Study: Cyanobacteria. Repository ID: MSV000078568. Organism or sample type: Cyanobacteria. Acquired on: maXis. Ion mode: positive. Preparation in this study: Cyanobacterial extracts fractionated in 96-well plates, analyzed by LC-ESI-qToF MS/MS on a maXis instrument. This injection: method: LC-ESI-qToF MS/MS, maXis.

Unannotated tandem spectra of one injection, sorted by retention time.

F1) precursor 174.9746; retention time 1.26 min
strong (>30%): 106.998 116.003 97.994 146.005 137.000
medium (5-30%): 107.997 137.998 156.962 125.010 117.004 147.005 157.958 156.019 60.059 161.137 120.975 147.983 98.991 173.078 68.977 119.998 128.012 66.042 100.953 148.065 158.116 158.959 142.075

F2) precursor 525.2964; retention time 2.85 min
strong (>30%): 523.271 307.925 377.014 353.269 450.188 523.057 267.165 501.382 400.200 492.844

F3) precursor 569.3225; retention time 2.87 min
strong (>30%): 334.881 508.785 565.969 452.184 509.899 558.282 283.191 434.976 544.076 554.151 278.993 331.143 395.401 412.869 492.950 412.966 430.306

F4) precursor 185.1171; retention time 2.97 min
strong (>30%): 185.113
medium (5-30%): 127.091 163.112 166.996 106.999 148.055 140.979 141.956 125.984 71.965 97.077 159.959 99.064 116.001 126.969 142.956 145.951 109.067 116.977 128.140 105.933 123.990 144.981 97.967 175.129 182.190 178.980 100.061

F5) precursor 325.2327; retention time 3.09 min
strong (>30%): 233.165
medium (5-30%): 234.167 249.754 227.179 259.944 137.057 294.276 91.053 184.067 218.121 221.035 126.107 172.006 213.911 271.146 309.992 323.019 144.986 163.113 188.104 272.882 246.144 135.053 145.007 289.075 316.144 323.157 248.118

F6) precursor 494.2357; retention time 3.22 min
strong (>30%): 451.100 363.923 250.012 436.143 133.085 355.292 481.474 270.108 159.091 456.345 393.233 449.259 491.307 431.301

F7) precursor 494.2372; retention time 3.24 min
strong (>30%): 492.304 394.910 159.112 429.993 467.278 353.179 432.113 267.123 467.166 169.028 414.027 229.142 327.207 231.165 429.159 452.793 261.097 491.298 202.854 292.909 417.037 189.088 436.721 489.304

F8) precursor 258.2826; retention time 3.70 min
strong (>30%): 256.259 197.970 179.963 135.115 164.941 178.986
medium (5-30%): 178.964 101.950 181.970 97.062 169.979 176.129 187.061 219.104 199.908 219.063 181.106 214.249 186.098 195.172 111.116 203.185 156.043 216.928 218.963 179.903

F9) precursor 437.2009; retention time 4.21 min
strong (>30%): 435.219 302.016 312.162 355.157 419.006 352.177 300.903 401.196 422.158 245.077 342.418 340.175 343.919 310.230 360.926 399.129 396.058 359.061 373.971 386.890 220.928 342.153 314.356 351.184 227.980 396.256

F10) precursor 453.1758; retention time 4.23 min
strong (>30%): 451.096 254.908 345.024 414.837 404.488 318.882 397.215 434.159 153.079 330.926 386.890 451.298 407.122 287.119 291.055 376.874 433.006 374.991 273.142 409.040 430.265

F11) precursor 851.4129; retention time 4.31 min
strong (>30%): 437.191 438.194
medium (5-30%): 439.201 633.736 579.775 560.867 253.255 758.681 760.744 310.235 627.723 656.663 436.864 437.246 613.241 465.284 618.813 489.276 586.774 693.727

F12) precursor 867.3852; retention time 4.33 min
strong (>30%): 453.167
medium (5-30%): 454.174 455.167 437.190 504.744 320.898 435.183 700.089 377.188 293.172 420.377
weak (<5%): 456.169

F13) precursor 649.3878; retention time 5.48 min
strong (>30%): 304.190 221.136 647.715 364.208 133.086 316.874 287.162 430.748 233.185 646.752 647.372 258.150 414.257 272.823 301.841 626.325 270.841 276.158 298.161 314.169 606.020 419.250 515.891 522.310 620.000 254.144 367.749 549.306

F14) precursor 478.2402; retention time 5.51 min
strong (>30%): 460.013 121.073 166.088 102.068 417.325 210.119 388.155 227.131 425.205 410.134 209.118 222.146 340.050 227.953 433.027 282.173 417.947 460.265 124.075 367.868 459.765 188.097
medium (5-30%): 361.880 403.346 349.846 448.753 370.828 451.221

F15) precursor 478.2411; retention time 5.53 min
strong (>30%): 313.183 463.752 390.320 187.031 222.140 398.184 258.128 430.175 313.976 475.239 107.085 460.518 460.261 447.187 405.164 476.735 136.092 144.072 329.165 370.239 459.753 188.102 311.087 311.368 413.221 448.944 405.441 182.085

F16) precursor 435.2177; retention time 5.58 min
strong (>30%): 321.141
medium (5-30%): 322.147 146.979 323.160 350.163 388.336 342.069 369.144 377.107 240.978 293.952 397.184 321.055 432.278 288.940 231.901 351.088 221.050 404.236 165.097 427.158 430.207 208.942 298.907 115.072 147.194 210.947 391.146

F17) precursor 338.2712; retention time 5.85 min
strong (>30%): 258.273 336.246 113.097 292.936 188.921 210.086 283.851 157.089 261.219 314.918 315.063 135.113 230.908 211.198 245.938 271.048 288.893 235.134

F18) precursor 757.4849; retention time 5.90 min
strong (>30%): 659.410 727.415 146.999 754.799 476.236 643.878 743.348 357.139 701.164 754.853 657.883 676.995 691.066 592.365 632.860 235.150 696.718 622.880 683.906 226.951 243.938 373.206 326.211 358.146 498.774 572.827 678.571 467.898

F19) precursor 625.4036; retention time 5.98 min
strong (>30%): 289.930 507.857 584.304 214.110 407.199 453.256 233.180

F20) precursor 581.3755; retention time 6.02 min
strong (>30%): 301.173 171.058 241.136 552.143 238.086 368.281 404.032 566.419 188.099 419.871 292.736 300.020 232.126 255.134 546.108 135.049 318.173 354.906 399.230 467.790 579.332 263.157 333.237 515.101 579.365

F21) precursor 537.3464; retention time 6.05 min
strong (>30%): 279.190 177.111 319.658 463.997 212.935 411.136 484.809 414.124 234.787 245.108 133.090 226.966 210.118 465.804 232.924 375.204 377.018 192.106 275.160 473.122 507.117 428.121 403.144 303.138 498.770 211.115 240.093 448.994

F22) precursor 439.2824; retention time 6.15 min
strong (>30%): 254.143 161.096 351.193 247.085 428.281 403.140 124.079 133.086 177.084 437.728 287.167 327.160 437.254 221.144 312.113 374.021 402.720 406.741 350.171 425.288 188.905 431.724 436.256 166.086 288.929 309.222 436.792 301.183

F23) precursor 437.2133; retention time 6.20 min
strong (>30%): 133.978 312.880 220.943 397.232 434.256 245.289 352.140 261.152 218.869 369.240 395.247 371.158

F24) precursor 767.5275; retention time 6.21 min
strong (>30%): 421.229 321.149
medium (5-30%): 621.668 422.247 506.149 221.056 314.226 255.027 421.300 549.928 677.347 227.065 703.781 763.554 225.078 578.319 589.796 620.404 631.788 636.671

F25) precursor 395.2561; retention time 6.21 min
strong (>30%): 299.161 199.072
medium (5-30%): 243.098 363.404
weak (<5%): 133.092 263.247 307.168 335.169 392.186 143.005 326.096 225.086 172.911 359.216 374.114 192.873 221.139 343.200 140.068 252.891 298.264 281.044 353.064 357.144 371.090 254.140 280.878 166.088

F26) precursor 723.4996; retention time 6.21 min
strong (>30%): 421.230 327.245 100.075 618.244 534.785
medium (5-30%): 291.225 422.238 288.920 384.315 637.123 719.999 575.130 645.318 721.476

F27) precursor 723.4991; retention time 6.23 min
strong (>30%): 421.232 455.215 281.051 344.367 719.524 328.242 606.130 422.236 346.208 611.394
medium (5-30%): 321.136

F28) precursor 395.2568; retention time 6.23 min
strong (>30%): 299.162 199.071
medium (5-30%): 225.088 143.006
weak (<5%): 318.123 238.941 194.911 178.135 255.128 175.101 291.997 278.096 379.108 393.251 57.067 319.285 234.967 265.185 299.036 354.291 359.069 379.166 239.101 357.908 388.909 353.079 357.152 367.224

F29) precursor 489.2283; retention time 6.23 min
strong (>30%): 421.232 422.234
medium (5-30%): 321.145 146.977 419.173 442.190 487.229 322.144 162.953 141.087 391.063 144.972 266.158 165.089 357.201 360.855 285.063 423.236 484.187 374.152 399.242 420.002 437.190 162.928 288.917 360.152 371.090 452.654

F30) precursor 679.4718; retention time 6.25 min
strong (>30%): 679.462
medium (5-30%): 421.235
weak (<5%): 422.236 409.178 321.141 278.169 557.785 421.280 280.108 243.116 327.161 203.041 337.105 207.909 240.914 164.913 564.887 665.415 373.153 567.700

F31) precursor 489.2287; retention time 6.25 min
strong (>30%): 421.231
medium (5-30%): 422.238 442.200 146.980 221.055 321.144 164.995 418.222 383.152 446.165 422.077 157.937 216.924 406.196 422.658 359.104 420.962 341.033 365.139 322.148 424.805 423.229 443.199

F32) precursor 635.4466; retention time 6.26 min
strong (>30%): 421.233 422.234 370.845 176.963 226.953 541.328 87.096 317.098 158.959 487.074 574.836 498.886 219.063 200.942 591.747 482.245 498.926 146.980
medium (5-30%): 362.921

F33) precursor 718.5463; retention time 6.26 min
strong (>30%): 421.230
medium (5-30%): 422.237 236.220 214.067 415.199 287.255 642.773 580.826 521.853 645.967 714.446 337.100 613.834 660.556 488.243 321.133

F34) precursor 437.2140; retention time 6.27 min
strong (>30%): 437.209 435.213
medium (5-30%): 371.159 188.113 301.176 204.948 268.277 419.318 313.191 435.153 133.081 185.095 186.914 332.864 344.120 375.865 415.221 434.310
weak (<5%): 356.863 160.958 335.127 428.782 114.129 135.095 189.015 338.117 372.173 177.106

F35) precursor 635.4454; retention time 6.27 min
strong (>30%): 421.235 371.170 422.239 587.731
medium (5-30%): 381.765 226.949 380.843 385.073 557.301 240.893 589.430 475.798 362.925 633.432 599.364 146.983

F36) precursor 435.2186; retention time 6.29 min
strong (>30%): 371.167 335.124 323.263 222.999 348.991 357.355 433.302 336.128 397.189 178.965 122.101 248.979 261.050 358.172 433.128 433.265 157.090 193.084 400.257 433.223 154.947 235.031 322.898 360.168 282.906 357.160 374.796

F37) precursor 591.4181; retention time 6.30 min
strong (>30%): 484.122 167.093 588.450 439.773 219.072 317.166 386.136 320.086 381.838 521.316 504.825 572.380

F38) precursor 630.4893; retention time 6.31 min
strong (>30%): 421.230 630.486 613.448
medium (5-30%): 322.852 430.262 507.388 473.794 371.164 125.132 480.803 559.379 451.774 265.163 535.827 595.355 203.104 226.947 362.923

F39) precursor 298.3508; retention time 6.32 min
strong (>30%): 186.220 158.189
medium (5-30%): 156.083 257.265 184.206 186.886 159.189 259.282 185.211 225.986 258.268 290.916 186.174

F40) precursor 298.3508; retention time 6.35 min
strong (>30%): 186.220 158.189 258.286
medium (5-30%): 270.017 184.208 93.074 126.089 167.139 278.235 223.212 259.909 296.175 296.223

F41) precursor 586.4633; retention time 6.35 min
strong (>30%): 569.437 133.085 236.905 442.183 221.139 289.231 116.078 501.106 331.274 507.161 569.402 226.954 361.309 399.249 571.442 416.253 166.081 462.947 469.138 159.079 295.907 485.098
medium (5-30%): 584.363

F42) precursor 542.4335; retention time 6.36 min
strong (>30%): 525.392 221.137 540.313 243.244 146.124 283.177
medium (5-30%): 490.293 461.783 526.405 284.065 371.159 180.903 431.947 498.489 408.195 156.987 133.081 489.487 204.985 451.135 371.237

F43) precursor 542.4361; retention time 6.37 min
strong (>30%): 146.115 525.403 91.056 177.110 526.415 270.934 89.057 155.180 167.070 269.945 294.134 405.126 497.211 287.266 309.184 453.040 459.353 391.308 467.838 495.114 477.138

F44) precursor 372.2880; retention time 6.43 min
strong (>30%): 122.050 221.157 121.100 140.145 307.195 63.011 355.221 292.262 354.351 326.739 270.959 353.202 295.220 258.278 289.130 326.959 362.263 339.248 369.164

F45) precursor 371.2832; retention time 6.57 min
strong (>30%): 369.107
medium (5-30%): 283.264 328.199 351.274 277.923 340.918 301.200 135.116 215.960 320.203 91.050 300.168 197.143 369.265 357.046
weak (<5%): 166.969 268.263 310.904 324.169 349.029 221.133 330.203 133.085 258.006 326.060 332.667 277.214 329.025

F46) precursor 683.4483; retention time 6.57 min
strong (>30%): 369.107
medium (5-30%): 371.159 335.121 421.232 370.111 270.982 497.335 419.235 182.190 321.144 678.275 112.957 524.693 562.041 639.738 263.124 433.840 501.217 155.063 370.891 378.132 597.341 322.154 373.244 424.919 226.952 680.458 422.239

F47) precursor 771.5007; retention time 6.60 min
strong (>30%): 335.125 410.216 390.843 693.720 456.140 463.144 372.172 433.061 412.190 371.161 247.201

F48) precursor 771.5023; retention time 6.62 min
strong (>30%): 335.120 377.849 705.222 165.115 91.048 278.916 312.725 430.915 459.864 565.751 345.889 390.874 395.175 567.845 653.086 304.967 327.254 371.277 371.166 438.837 252.894 388.819 589.041 352.899

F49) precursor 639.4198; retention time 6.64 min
strong (>30%): 313.145 553.317 327.248 335.127 314.138 573.181 596.558 330.901 214.115 272.157 406.031 608.906 618.714 371.164 188.061 205.085 245.944 274.140 285.315
medium (5-30%): 201.103 328.157 530.664 243.115 329.252 332.950 368.258 415.255 229.157

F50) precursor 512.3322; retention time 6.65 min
strong (>30%): 335.123 336.122 250.913 221.136 144.077 305.224 509.322 501.371 267.195 509.846 193.050 210.109 452.146 133.090 272.199 501.825 166.096 254.143 509.454 433.189 302.196 420.859 377.219

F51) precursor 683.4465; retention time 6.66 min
strong (>30%): 371.158 372.164 335.123
medium (5-30%): 371.203 375.246 597.321 369.240 370.107 681.351 681.835 656.070 675.286 197.084 128.959 369.098 428.232 185.078 199.084 226.963 641.057 654.140 412.966 466.899 412.190 530.815 598.346 681.468 607.693
